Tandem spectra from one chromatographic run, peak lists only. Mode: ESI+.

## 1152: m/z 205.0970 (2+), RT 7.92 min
85.029 7
86.032 6
91.055 5
115.055 5
118.065 26
132.081 5
143.073 6
144.081 6
146.060 31
159.092 5
188.071 100

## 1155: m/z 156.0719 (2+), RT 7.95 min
60.057 100
63.018 56
77.028 5
78.068 5
91.040 6
107.066 19
109.064 89
138.049 66
156.072 19

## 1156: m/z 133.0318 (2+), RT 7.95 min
53.039 4
57.034 4
58.996 11
61.011 70
70.074 4
72.003 4
74.991 4
75.027 5
77.006 4
85.011 9
85.029 14
86.097 10
87.027 100
87.100 29
105.001 5
105.037 5
133.032 48

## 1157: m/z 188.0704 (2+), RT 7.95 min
91.055 14
115.055 12
117.058 4
118.065 43
142.065 5
143.073 11
144.081 17
146.060 100
170.060 7
188.071 56

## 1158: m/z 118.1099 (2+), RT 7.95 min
58.066 100
59.074 86

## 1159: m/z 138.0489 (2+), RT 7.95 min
55.030 2
57.053 2
61.002 3
63.018 17
75.991 1
78.253 2
79.013 2
82.040 2
89.025 1
89.042 3
91.040 24
91.108 7
91.113 3
95.044 3
108.011 2
110.035 4
111.039 9
115.459 1
120.040 8
120.982 1
138.050 100
157.075 2

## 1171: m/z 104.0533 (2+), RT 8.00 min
56.050 40
61.011 100
86.061 3

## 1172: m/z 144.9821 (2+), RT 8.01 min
62.930 57
65.201 3
100.697 3
121.966 100
144.982 11

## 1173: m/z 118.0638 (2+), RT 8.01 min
58.066 100
59.074 91

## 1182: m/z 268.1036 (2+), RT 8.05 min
133.029 4
136.062 100
215.038 23
227.079 26
268.104 26

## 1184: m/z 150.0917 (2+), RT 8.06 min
56.050 100
61.011 61
74.024 6
74.061 5
84.045 3
87.027 10
102.055 22
104.053 96
133.032 64

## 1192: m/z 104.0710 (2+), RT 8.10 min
56.050 39
61.011 100

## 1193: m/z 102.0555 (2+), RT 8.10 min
51.886 4
56.050 100
56.346 4
58.066 4
62.076 4
65.468 5
74.024 36
74.061 20
74.097 5
84.045 9
102.055 34

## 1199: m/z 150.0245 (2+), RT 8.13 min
56.050 98
61.011 58
74.024 7
74.061 6
84.045 3
87.027 9
102.055 23
104.053 100
133.032 65

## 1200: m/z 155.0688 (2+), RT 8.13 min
50.184 6
59.054 86
59.060 24
60.057 35
62.015 25
63.018 54
77.065 6
87.782 5
90.925 6
106.063 18
108.060 100
108.067 14
109.064 15
133.464 6
133.843 5
137.045 85
138.049 11
155.070 19

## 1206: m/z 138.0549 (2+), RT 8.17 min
53.039 1
57.053 2
60.044 1
61.002 2
63.018 15
65.039 2
67.055 1
76.997 1
79.042 1
89.024 2
89.043 3
91.040 22
92.050 7
93.058 1
94.032 1
94.066 15
96.045 3
108.011 2
109.050 2
110.060 8
138.056 100

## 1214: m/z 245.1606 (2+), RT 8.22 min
70.066 24
71.050 5
71.061 13
72.081 3
74.025 2
95.025 2
112.051 34
113.048 4
113.055 21
114.092 2
115.087 8
116.071 3
127.087 2
157.098 9
158.081 14
172.108 3
175.108 12
203.151 3
214.118 9
214.546 7
226.193 1
245.161 100

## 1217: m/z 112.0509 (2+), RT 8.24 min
52.019 1
67.030 1
68.014 2
69.045 8
94.041 3
95.025 25
112.051 100

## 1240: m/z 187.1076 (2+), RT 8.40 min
70.066 100
113.000 5
187.108 26

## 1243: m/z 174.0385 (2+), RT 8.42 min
71.050 4
94.563 2
96.406 2
115.076 22
141.349 2
174.039 100
186.940 3

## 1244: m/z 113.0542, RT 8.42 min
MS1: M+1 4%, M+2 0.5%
63.957 3
70.049 6
96.028 26
100.925 3
113.055 100

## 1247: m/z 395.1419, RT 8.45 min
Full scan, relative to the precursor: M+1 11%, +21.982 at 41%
95.025 5
112.051 100
212.204 6
244.093 43

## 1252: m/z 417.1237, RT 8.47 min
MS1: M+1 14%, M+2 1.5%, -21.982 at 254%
134.033 17
174.039 100
218.239 5
266.075 64

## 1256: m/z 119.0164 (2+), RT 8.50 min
53.951 7
55.019 15
56.831 6
58.030 6
61.012 7
73.029 100
74.991 33
75.027 7
77.006 92
102.845 6
119.017 40
127.051 6

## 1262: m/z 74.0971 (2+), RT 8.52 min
51.291 2
57.071 3
57.258 1
69.813 2
71.798 1
74.097 100
84.844 1
89.155 1

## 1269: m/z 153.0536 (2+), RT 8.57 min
55.030 13
56.033 7
82.041 9
83.044 10
108.039 8
110.035 38
110.055 7
111.039 67
112.051 9
128.046 11
129.050 25
135.031 11
135.050 7
136.035 100

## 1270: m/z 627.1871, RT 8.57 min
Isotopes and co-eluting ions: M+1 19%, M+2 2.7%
174.039 100
325.088 92

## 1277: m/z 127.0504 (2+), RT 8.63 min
81.045 100
85.052 5
127.050 24

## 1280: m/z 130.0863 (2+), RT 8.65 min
56.050 4
57.071 31
74.097 30
84.081 100
130.086 27

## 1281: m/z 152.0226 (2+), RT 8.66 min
55.030 12
80.025 5
82.041 9
107.036 8
109.051 8
110.035 73
128.046 15
134.046 6
135.030 100

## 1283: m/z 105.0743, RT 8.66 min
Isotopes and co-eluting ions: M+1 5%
58.066 34
59.063 13
59.069 100
105.074 16

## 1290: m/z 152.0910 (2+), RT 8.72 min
55.030 12
80.025 4
82.041 9
93.009 3
107.036 7
109.051 8
110.035 74
128.046 14
134.047 6
135.030 100

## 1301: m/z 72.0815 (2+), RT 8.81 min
53.039 4
55.055 100
56.050 5
57.058 26
72.081 62

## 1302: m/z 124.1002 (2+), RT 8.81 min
59.068 20
77.092 100
83.061 6

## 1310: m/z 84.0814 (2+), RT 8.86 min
52.917 2
55.055 3
56.050 22
61.956 2
67.055 3
84.081 100
100.533 2

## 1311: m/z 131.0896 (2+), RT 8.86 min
57.054 5
57.071 5
58.074 6
74.097 6
75.100 5
84.081 25
85.085 100
131.090 32

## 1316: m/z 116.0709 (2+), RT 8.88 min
70.066 100
116.071 16

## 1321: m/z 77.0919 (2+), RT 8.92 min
59.068 100
61.065 20
77.092 53

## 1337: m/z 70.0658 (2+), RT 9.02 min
68.050 2
70.066 100

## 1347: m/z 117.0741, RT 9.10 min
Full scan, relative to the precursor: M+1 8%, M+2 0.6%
70.066 30
71.069 100
117.074 23

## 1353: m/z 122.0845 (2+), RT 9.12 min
75.076 100
122.085 20

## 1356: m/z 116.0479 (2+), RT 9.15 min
70.066 100

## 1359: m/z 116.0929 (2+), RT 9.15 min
70.066 100

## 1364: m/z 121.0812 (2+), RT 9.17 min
74.073 100
74.079 23
75.076 12
121.081 21

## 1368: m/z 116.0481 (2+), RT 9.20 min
70.066 100

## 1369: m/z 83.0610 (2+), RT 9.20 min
59.671 65
63.256 69
69.813 63
78.264 59
78.297 56
83.061 100
92.862 57
100.530 78

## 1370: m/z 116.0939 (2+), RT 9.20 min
70.066 100

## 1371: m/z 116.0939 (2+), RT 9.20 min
70.066 100

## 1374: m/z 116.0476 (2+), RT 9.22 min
70.066 100

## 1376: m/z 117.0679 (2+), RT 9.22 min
70.066 29
71.069 100

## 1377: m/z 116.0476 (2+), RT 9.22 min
70.066 100

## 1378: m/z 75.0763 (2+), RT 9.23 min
73.061 1
75.076 100

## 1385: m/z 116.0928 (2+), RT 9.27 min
70.066 100

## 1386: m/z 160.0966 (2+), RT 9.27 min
60.082 3
70.066 3
72.081 4
100.076 38
114.092 4
160.097 100

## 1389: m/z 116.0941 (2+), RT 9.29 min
70.066 100

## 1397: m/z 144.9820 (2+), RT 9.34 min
62.930 51
69.811 3
74.092 3
74.744 3
75.617 3
98.078 21
103.956 5
121.252 3
121.967 100
127.076 8
144.983 9

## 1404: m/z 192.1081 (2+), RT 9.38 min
98.078 52
101.070 21
114.073 4
127.076 23
130.068 25
145.100 100
156.074 17
174.085 70
192.108 10
214.848 6

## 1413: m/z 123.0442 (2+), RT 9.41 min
53.039 9
77.039 6
95.050 100
105.045 7
123.044 32

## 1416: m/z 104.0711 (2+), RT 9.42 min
53.411 4
57.034 7
57.982 4
58.066 100
85.833 3
86.060 9
87.045 4
104.071 8

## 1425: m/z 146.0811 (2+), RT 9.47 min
60.082 4
82.066 7
87.045 6
100.076 100
128.070 3
146.081 43

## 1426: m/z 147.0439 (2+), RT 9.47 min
56.548 4
64.928 8
65.039 14
71.717 3
91.055 53
100.076 4
101.080 9
103.055 7
119.050 100
119.730 3
123.965 14
133.843 4
147.044 49
157.079 4

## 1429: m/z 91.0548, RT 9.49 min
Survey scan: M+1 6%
50.422 4
55.555 4
59.269 4
65.039 15
73.085 4
88.359 4
91.055 100

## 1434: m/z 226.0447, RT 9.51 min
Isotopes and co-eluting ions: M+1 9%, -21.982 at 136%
102.005 1
117.156 2
133.847 2
215.057 10
226.045 100

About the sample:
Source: Mus musculus
MS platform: Thermo Q Exactive HF hybrid Orbitrap
Preparation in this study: Retinas (six pooled per replicate) bead-homogenized, extracted with 80% methanol, dried, reconstituted in water; HILIC (SeQuant ZIC-pHILIC) LC-MS/MS on Q Exactive HF Orbitrap.
Study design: Neonatal mice were made hyperglycemic with streptozotocin to model phase I retinopathy of prematurity, and retinas at postnatal day 10 were compared with vehicle-injected controls. The study asks how hyperglycemia changes retinal amino acid and metabolite profiles.
Method: HILIC; SeQuant ZIC-pHILIC (150 x 2.1mm, 5um)
Treatment: vehicle (PBS)
Strain: C57BL/6J
Extract: 80% methanol
Material: Retina
Health: normal control
Time: postnatal day 10
Data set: Postnatal hyperglycemia alters amino acid profile in retinas
Repository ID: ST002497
